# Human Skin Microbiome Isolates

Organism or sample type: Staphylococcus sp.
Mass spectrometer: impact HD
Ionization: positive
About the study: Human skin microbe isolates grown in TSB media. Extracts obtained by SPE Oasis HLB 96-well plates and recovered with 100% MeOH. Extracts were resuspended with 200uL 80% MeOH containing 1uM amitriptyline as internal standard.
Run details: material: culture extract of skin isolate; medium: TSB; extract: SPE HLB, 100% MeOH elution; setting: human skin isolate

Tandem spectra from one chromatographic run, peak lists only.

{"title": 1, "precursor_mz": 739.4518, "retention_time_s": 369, "m_z": [115.0096,198.9557,216.9668,250.1635,287.1844,288.1866,299.2470,423.1797,431.2076,475.2400,476.2409,497.2222,523.4720,565.5386,644.0090,645.0151,665.4110,736.5375,739.4518], "y": [3,68,7,2,4,3,7,3,3,4,3,7,3,2,17,5,3,3,100]}

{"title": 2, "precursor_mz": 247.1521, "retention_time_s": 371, "m_z": [98.0297,107.0322,120.0542,124.0609,148.0638,149.0657,154.0504,165.0918], "y": [6,9,23,100,23,5,16,8]}

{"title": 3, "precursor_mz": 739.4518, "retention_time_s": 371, "m_z": [115.0093,198.9565,216.9668,221.1593,287.1844,299.2500,423.1866,475.2428,497.2156,523.4481,549.4875,551.5002,565.5051,566.5236,644.0087,645.0139,736.3613,736.5202,739.4506], "y": [4,68,8,3,3,4,5,7,6,3,3,2,4,2,12,4,2,4,100]}

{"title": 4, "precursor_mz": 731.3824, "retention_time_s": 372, "m_z": [176.9728,194.9840,195.0621,211.0631,299.0983,299.2480,311.2533,419.2092,420.2156,431.2129,432.2130,433.2115,520.2973,521.2974,522.2980,537.3039,537.4866,538.4911,559.4705,567.2613,644.0122,658.3096,659.3162,675.3220,676.3186,677.3221,714.3821,715.3834,716.3857,717.3879,729.4745,731.3827], "y": [1,15,1,1,1,1,1,2,1,3,1,1,5,2,1,1,2,1,1,1,1,1,1,3,2,1,6,3,2,1,2,100]}

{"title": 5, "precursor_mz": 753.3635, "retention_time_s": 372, "m_z": [198.9550,435.1859,523.4697,558.2761,579.5336,751.4519,753.3647], "y": [1,1,1,1,1,1,100]}

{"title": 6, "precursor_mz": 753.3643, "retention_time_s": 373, "m_z": [194.9854,198.9541,423.1824,435.1803,437.1879,523.4732,558.2759,579.5295,580.5401,751.4480,753.3641], "y": [1,1,1,1,1,1,1,2,1,1,100]}

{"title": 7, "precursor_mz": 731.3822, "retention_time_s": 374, "m_z": [176.9725,194.9839,195.0661,196.9863,211.0608,299.1008,299.2494,300.2484,311.2411,372.1701,413.1999,419.2132,420.2212,431.2116,432.2144,511.1978,520.3005,521.3027,537.2941,537.4830,538.4923,559.4658,560.4781,644.0056,658.3176,675.3221,676.3141,677.3165,711.4520,714.3809,715.3821,716.3815,729.4720,731.3820], "y": [1,18,2,1,2,1,2,1,1,1,1,4,1,6,1,1,6,2,1,2,1,1,1,2,1,2,1,1,1,7,3,1,5,100]}

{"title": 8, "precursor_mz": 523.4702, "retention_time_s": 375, "m_z": [69.0363,71.0521,81.0381,83.0536,85.0705,86.0750,95.0565,96.0593,97.0716,109.0734,111.0888,123.0906,124.0939,125.1056,137.1087,138.1090,140.0443,151.1250,165.1421,207.1921,520.3260,521.2669,521.3066,523.4703], "y": [9,14,26,7,13,6,41,6,18,33,10,25,3,5,17,3,5,8,4,6,4,3,3,100]}

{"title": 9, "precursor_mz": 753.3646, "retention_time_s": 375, "m_z": [109.0749,194.9833,198.9565,423.1833,435.1855,437.1913,523.4690,524.4705,579.5319,580.5335,751.3713,751.4518,753.3644], "y": [2,4,6,6,2,2,6,2,5,2,2,8,100]}

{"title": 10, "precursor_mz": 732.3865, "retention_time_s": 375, "m_z": [109.0746,115.0098,176.9694,194.9841,195.9895,210.9595,299.2467,300.2495,311.2473,401.2002,413.1958,419.2117,420.2169,431.2122,432.2172,475.2380,520.2997,537.4880,538.4881,559.4680,644.0151,675.3315,714.3785,715.3776,729.4682,730.4689,732.3859], "y": [4,2,3,100,3,3,11,2,6,3,5,15,4,21,5,2,5,20,7,5,8,4,8,3,21,8,29]}

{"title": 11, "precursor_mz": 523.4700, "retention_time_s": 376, "m_z": [69.0378,71.0523,79.0222,81.0379,82.0410,83.0545,85.0701,95.0567,97.0708,99.0872,109.0729,110.0760,111.0891,123.0900,124.0944,125.1087,137.1077,151.1239,207.1924,225.2055,265.0943,521.2283,523.4694], "y": [3,4,4,17,3,9,18,38,11,4,34,4,13,12,6,6,19,4,13,4,2,2,100]}

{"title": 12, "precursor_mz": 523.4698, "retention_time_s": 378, "m_z": [67.0211,69.0364,71.0520,72.0546,81.0389,83.0540,85.0696,95.0552,96.0594,97.0715,109.0733,110.0775,111.0871,112.0921,123.0155,123.0906,124.0933,125.1061,137.1088,151.1259,165.1418,207.1924,225.2061,226.2080,243.2130,299.2461,521.2267,523.4696], "y": [3,7,7,3,16,6,11,31,4,16,20,3,2,2,2,15,2,6,16,7,4,9,3,3,3,2,2,100]}
